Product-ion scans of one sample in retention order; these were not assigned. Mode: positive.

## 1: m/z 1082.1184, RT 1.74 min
[143.0711,12]
[144.0804,58]
[145.0815,25]
[154.0805,10]
[161.1073,100]
[162.1141,26]
[163.0638,7]
[163.1070,10]
[860.1495,17]
[933.5358,8]

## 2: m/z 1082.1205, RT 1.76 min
[115.0554,13]
[143.8871,10]
[144.0801,100]
[145.0809,8]
[159.0609,8]
[161.1063,96]
[161.1358,10]
[162.1089,15]
[842.7009,10]
[989.7029,10]

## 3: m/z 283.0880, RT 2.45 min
[99.9877,18]
[119.0470,15]
[134.9473,21]
[136.0606,100]
[141.0460,16]
[141.9930,18]
[153.0545,19]
[155.9736,16]
[185.9254,16]
[192.9427,17]

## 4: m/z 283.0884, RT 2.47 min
[97.0956,16]
[134.9562,16]
[136.0624,100]
[137.0642,24]
[149.0142,14]
[166.9984,14]
[179.9126,17]
[215.0254,17]
[236.8961,14]
[246.2338,16]

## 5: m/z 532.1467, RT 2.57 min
[112.0515,100]
[113.0511,14]
[136.0635,13]
[168.0648,11]
[257.8727,10]
[313.2007,15]
[354.8632,12]
[358.9198,11]
[367.0603,11]
[450.8240,15]

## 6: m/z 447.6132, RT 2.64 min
[116.0352,16]
[136.0640,100]
[136.0846,20]
[169.0985,16]
[203.0740,30]
[216.0794,19]
[299.0546,17]
[332.0748,36]
[351.8558,17]
[388.0446,17]

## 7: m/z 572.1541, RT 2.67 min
[136.0602,10]
[152.0565,100]
[153.0520,12]
[154.0631,10]
[201.1218,11]
[234.1353,11]
[386.4779,11]
[417.7961,11]
[441.0912,11]
[455.9815,11]

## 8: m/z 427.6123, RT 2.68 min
[112.0505,46]
[129.1086,9]
[136.0610,100]
[136.0828,9]
[137.0652,15]
[192.0755,23]
[202.0676,12]
[216.0868,21]
[217.0900,9]
[332.0725,10]

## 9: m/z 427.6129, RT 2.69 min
[112.0500,28]
[129.1027,8]
[136.0626,100]
[137.0634,18]
[192.0766,15]
[216.0876,26]
[226.1263,10]
[288.1431,10]
[332.0759,10]
[356.6917,9]

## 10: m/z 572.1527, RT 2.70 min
[102.0521,9]
[110.0351,10]
[129.1018,11]
[130.0564,10]
[152.0567,100]
[153.0573,13]
[174.0645,10]
[323.2191,10]
[381.1134,10]
[461.5359,11]

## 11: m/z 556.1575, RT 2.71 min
[107.9676,15]
[120.9655,16]
[126.0902,15]
[129.0640,14]
[136.0619,100]
[192.0757,14]
[219.1038,13]
[255.1189,14]
[360.4068,15]
[466.7918,17]

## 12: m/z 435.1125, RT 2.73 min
[112.0476,9]
[134.0305,4]
[135.0300,4]
[136.0610,100]
[137.0635,11]
[152.1030,4]
[153.0518,5]
[161.0551,6]
[216.0869,15]

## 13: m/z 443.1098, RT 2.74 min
[135.0312,24]
[136.0614,85]
[137.0687,21]
[152.0547,100]
[158.0381,21]
[216.0868,38]
[305.0672,33]
[341.2227,24]
[346.0126,26]
[392.0483,21]

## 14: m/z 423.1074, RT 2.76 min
[112.0513,31]
[136.0611,100]
[215.0367,16]
[323.1108,13]
[332.0712,24]
[335.0018,15]
[414.2394,15]
[415.9221,13]
[420.2231,13]
[421.3090,14]

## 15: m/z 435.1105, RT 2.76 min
[136.0617,100]
[152.0576,27]
[169.0593,17]
[216.0854,24]
[217.0920,24]
[356.0596,18]
[392.7227,18]
[425.0755,39]
[425.7610,20]
[433.2398,20]

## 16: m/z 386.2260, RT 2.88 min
[106.0714,39]
[189.1029,40]
[202.0640,100]
[254.1706,35]
[267.7348,36]
[293.9107,36]
[303.1151,35]
[317.2321,35]
[374.1967,39]
[380.1538,37]

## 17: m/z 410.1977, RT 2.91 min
[104.1089,26]
[129.1037,20]
[143.0098,19]
[149.0798,28]
[158.1159,25]
[184.0723,100]
[187.0921,20]
[271.1191,19]
[278.1576,20]
[398.2300,19]

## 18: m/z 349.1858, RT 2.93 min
[113.1062,13]
[136.9752,14]
[182.0654,13]
[183.0927,12]
[185.0989,12]
[195.8787,12]
[282.1011,13]
[303.1510,15]
[337.8755,13]
[349.1811,100]

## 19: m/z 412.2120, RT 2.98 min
[104.1063,5]
[119.0841,7]
[125.0004,14]
[173.0498,5]
[184.0734,100]
[185.0765,11]
[195.0690,5]
[229.1409,6]
[294.8980,5]
[320.9011,5]

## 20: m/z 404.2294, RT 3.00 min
[104.1066,100]
[132.1032,34]
[145.1000,18]
[183.1160,17]
[250.0147,16]
[308.0872,16]
[314.1141,19]
[315.0742,18]
[351.1324,17]
[404.2258,43]

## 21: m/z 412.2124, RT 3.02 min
[116.0767,18]
[125.0036,27]
[130.0882,16]
[149.0557,16]
[149.0727,16]
[179.9716,17]
[184.0723,100]
[215.9692,16]
[240.0680,16]
[323.2440,17]

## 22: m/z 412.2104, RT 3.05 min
[104.1061,19]
[133.0969,16]
[184.0736,100]
[185.0705,14]
[185.1637,19]
[211.1364,16]
[229.1430,14]
[287.1370,14]
[324.6873,12]
[331.9896,12]

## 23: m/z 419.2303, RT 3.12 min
[120.0811,52]
[129.1022,39]
[141.0648,23]
[152.1620,26]
[169.1336,100]
[170.1454,36]
[197.1304,38]
[247.0868,25]
[272.1586,34]
[286.1595,26]

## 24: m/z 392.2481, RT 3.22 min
[120.0827,16]
[136.0762,22]
[216.1033,17]
[291.9894,18]
[320.7124,17]
[335.7209,15]
[343.7149,23]
[362.7224,16]
[390.2540,15]
[392.2433,100]

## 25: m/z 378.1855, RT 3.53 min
[101.9516,24]
[115.0319,23]
[127.0343,40]
[221.0319,23]
[250.0775,23]
[271.1792,65]
[275.1594,100]
[277.1570,29]
[291.1527,30]
[378.1885,33]

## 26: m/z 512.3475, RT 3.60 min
[116.0702,20]
[143.1176,33]
[171.1127,100]
[172.1123,14]
[199.1817,11]
[229.1520,17]
[239.1739,27]
[284.1952,60]
[285.2025,31]
[510.2812,9]

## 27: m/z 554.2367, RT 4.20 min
[231.1816,21]
[249.1371,21]
[249.1860,25]
[266.1319,23]
[277.1797,100]
[278.1919,33]
[315.9362,23]
[351.2166,44]
[353.0847,22]
[405.3208,26]

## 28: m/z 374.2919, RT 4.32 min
[97.1012,53]
[111.1178,32]
[112.1178,32]
[121.1002,31]
[162.1111,32]
[163.1110,53]
[177.1640,100]
[181.1210,33]
[297.2068,70]
[374.2877,94]

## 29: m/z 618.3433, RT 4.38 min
[130.1427,12]
[140.0741,11]
[184.0722,100]
[186.0207,13]
[239.1316,11]
[292.8886,10]
[364.0701,10]
[429.1567,10]
[552.8428,10]
[618.3505,15]

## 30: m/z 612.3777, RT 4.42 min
[104.1043,16]
[132.1012,35]
[133.0993,13]
[203.1364,11]
[240.1544,11]
[257.1418,11]
[259.0857,11]
[558.2792,12]
[610.3627,15]
[612.3768,100]

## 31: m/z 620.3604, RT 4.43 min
[129.1094,9]
[184.0748,100]
[187.0943,9]
[241.1490,9]
[422.2075,11]
[423.6540,9]
[438.2662,9]
[471.3828,11]
[582.3486,12]
[620.3578,12]

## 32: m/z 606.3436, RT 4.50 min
[104.1051,17]
[129.1004,16]
[169.1348,17]
[184.0726,100]
[228.0486,20]
[245.1422,16]
[330.6604,22]
[343.1342,16]
[491.2695,17]
[556.3060,22]

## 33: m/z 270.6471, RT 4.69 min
[105.0695,50]
[107.0821,43]
[113.9854,49]
[116.0221,38]
[152.0466,36]
[154.9883,40]
[204.1280,54]
[226.1165,60]
[244.1334,43]
[253.1322,100]

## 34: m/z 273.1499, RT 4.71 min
[109.1031,29]
[152.9480,31]
[172.0616,35]
[174.0697,31]
[187.1460,36]
[192.1145,32]
[235.1217,31]
[244.1328,100]
[253.1326,50]
[271.1814,30]

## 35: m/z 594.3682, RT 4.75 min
[104.1059,69]
[132.1017,31]
[184.0741,24]
[201.1415,21]
[414.1107,21]
[504.2587,29]
[558.3453,28]
[576.3423,47]
[577.3417,31]
[594.3623,100]

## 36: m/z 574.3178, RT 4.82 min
[104.1062,11]
[107.0473,12]
[124.9976,12]
[138.9972,10]
[184.0731,100]
[185.0782,19]
[223.0898,10]
[362.9882,11]
[444.4703,10]
[569.0037,11]

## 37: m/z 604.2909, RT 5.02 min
[129.0644,16]
[136.0801,15]
[155.0086,20]
[155.1063,17]
[156.0908,13]
[184.0727,100]
[185.0795,23]
[241.1455,14]
[401.2655,14]
[422.3039,13]

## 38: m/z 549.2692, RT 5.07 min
[104.1049,11]
[156.0433,10]
[259.0786,8]
[283.1214,9]
[335.1848,9]
[358.1285,14]
[359.1339,14]
[441.1874,8]
[469.0007,8]
[549.2681,100]

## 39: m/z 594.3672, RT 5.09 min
[104.1068,33]
[132.1043,21]
[178.1042,11]
[193.1188,10]
[268.9838,8]
[305.2068,9]
[576.3369,13]
[577.3587,8]
[592.3428,14]
[594.3643,100]

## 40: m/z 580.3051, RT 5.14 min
[184.0792,20]
[265.1781,19]
[367.8306,22]
[395.2202,37]
[397.2339,100]
[398.2486,42]
[521.2295,68]
[522.2306,28]
[539.2764,20]
[580.2993,19]

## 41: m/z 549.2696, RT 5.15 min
[104.1060,33]
[132.1004,41]
[178.1123,20]
[229.1585,20]
[341.2083,21]
[409.0633,28]
[428.9126,22]
[534.3445,46]
[547.2649,32]
[549.2668,100]

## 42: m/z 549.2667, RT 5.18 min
[104.1061,100]
[132.1020,55]
[178.1109,25]
[265.8526,11]
[311.1049,10]
[389.1659,11]
[435.0757,11]
[534.3412,53]
[535.3478,19]
[549.2633,15]

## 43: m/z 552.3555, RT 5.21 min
[104.1079,77]
[105.1094,18]
[132.1012,44]
[361.0381,12]
[534.3366,72]
[535.3513,13]
[549.2684,23]
[550.2721,30]
[550.3366,51]
[552.3505,100]

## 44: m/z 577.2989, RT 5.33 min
[104.1070,46]
[132.1013,32]
[132.1181,27]
[183.0545,19]
[253.1548,19]
[519.2272,20]
[560.3575,61]
[561.3604,38]
[575.2723,19]
[577.3005,100]

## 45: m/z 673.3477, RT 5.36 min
[145.0482,33]
[159.1158,31]
[197.1299,23]
[213.1626,41]
[215.1787,59]
[216.1838,25]
[229.1944,38]
[240.1782,23]
[257.1899,100]
[331.2220,25]

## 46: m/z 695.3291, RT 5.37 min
[120.0742,11]
[121.0969,10]
[129.1048,11]
[263.1600,12]
[401.1649,11]
[417.2145,13]
[499.8193,11]
[580.7659,10]
[693.0909,12]
[695.3228,100]

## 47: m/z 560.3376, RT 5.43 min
[104.1057,21]
[184.0721,100]
[265.0261,14]
[342.9091,12]
[356.1391,21]
[357.1484,12]
[357.6505,16]
[542.3284,35]
[544.3403,16]
[544.3791,13]

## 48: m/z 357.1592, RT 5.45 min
[119.0863,27]
[131.0009,41]
[147.0303,41]
[156.0357,96]
[219.0178,27]
[228.0571,63]
[276.1296,100]
[293.0521,40]
[311.0656,39]
[357.1561,41]

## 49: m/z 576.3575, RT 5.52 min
[104.1061,86]
[105.1071,17]
[132.1001,27]
[178.1051,15]
[178.9983,10]
[184.0768,10]
[452.1649,10]
[560.3596,33]
[562.3256,9]
[576.3512,100]

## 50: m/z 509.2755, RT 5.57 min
[167.0035,8]
[187.1486,7]
[203.0492,9]
[277.0694,7]
[279.0306,8]
[349.3773,9]
[362.9540,9]
[366.1725,9]
[408.8704,8]
[509.2718,100]

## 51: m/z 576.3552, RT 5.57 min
[104.1066,88]
[118.0762,40]
[131.0895,35]
[132.1038,100]
[141.0720,36]
[186.0177,32]
[214.0488,32]
[405.9982,41]
[509.2735,32]
[560.3495,35]

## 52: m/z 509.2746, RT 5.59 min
[44.9356,13]
[104.1069,29]
[109.1060,14]
[218.1565,13]
[232.0510,15]
[237.1475,13]
[268.0999,13]
[279.0840,13]
[327.9265,13]
[509.2708,100]

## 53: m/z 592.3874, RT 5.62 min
[119.0830,19]
[129.0517,22]
[129.0696,18]
[131.0862,18]
[173.0211,17]
[227.1780,19]
[229.1982,18]
[387.2903,100]
[388.2921,26]
[592.3809,61]

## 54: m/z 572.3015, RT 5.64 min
[131.0874,17]
[133.1014,15]
[135.1194,18]
[145.0993,15]
[165.1265,15]
[213.1610,16]
[218.2037,18]
[313.2520,23]
[387.2873,100]
[388.2911,33]

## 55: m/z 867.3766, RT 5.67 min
[438.1992,6]
[453.1670,100]
[454.1686,23]
[455.1703,15]

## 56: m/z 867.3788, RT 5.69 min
[159.0852,26]
[377.0685,15]
[437.1924,16]
[439.1962,22]
[453.1667,100]
[454.1725,35]
[455.1795,21]
[457.2534,17]
[533.2717,22]
[534.2729,14]

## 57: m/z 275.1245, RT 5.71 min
[98.9754,16]
[99.9844,26]
[105.0709,17]
[112.9918,18]
[131.0017,100]
[147.0303,29]
[149.0135,38]
[156.0369,61]
[158.9971,24]
[191.0230,20]

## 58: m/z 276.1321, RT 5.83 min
[101.0052,31]
[105.0696,37]
[118.0254,30]
[131.0013,84]
[149.0118,68]
[156.0351,100]
[158.9957,30]
[184.0740,29]
[191.0217,39]
[203.0251,29]

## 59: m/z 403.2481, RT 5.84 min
[117.0724,16]
[162.9419,15]
[203.0710,16]
[207.1094,15]
[217.0378,20]
[223.0601,14]
[263.1309,20]
[265.1411,15]
[265.8983,20]
[403.2424,100]

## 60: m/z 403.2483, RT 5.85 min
[107.0888,13]
[121.0293,13]
[150.0903,12]
[195.0332,14]
[235.0624,14]
[269.9153,14]
[279.1245,13]
[293.1240,18]
[373.1833,13]
[403.2443,100]

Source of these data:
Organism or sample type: Acropora yongei
Instrument: maXis
Material: coral tissue extract
Method: C18 UPLC, positive ESI, maXis Q-TOF
Extract: 70% methanol
Data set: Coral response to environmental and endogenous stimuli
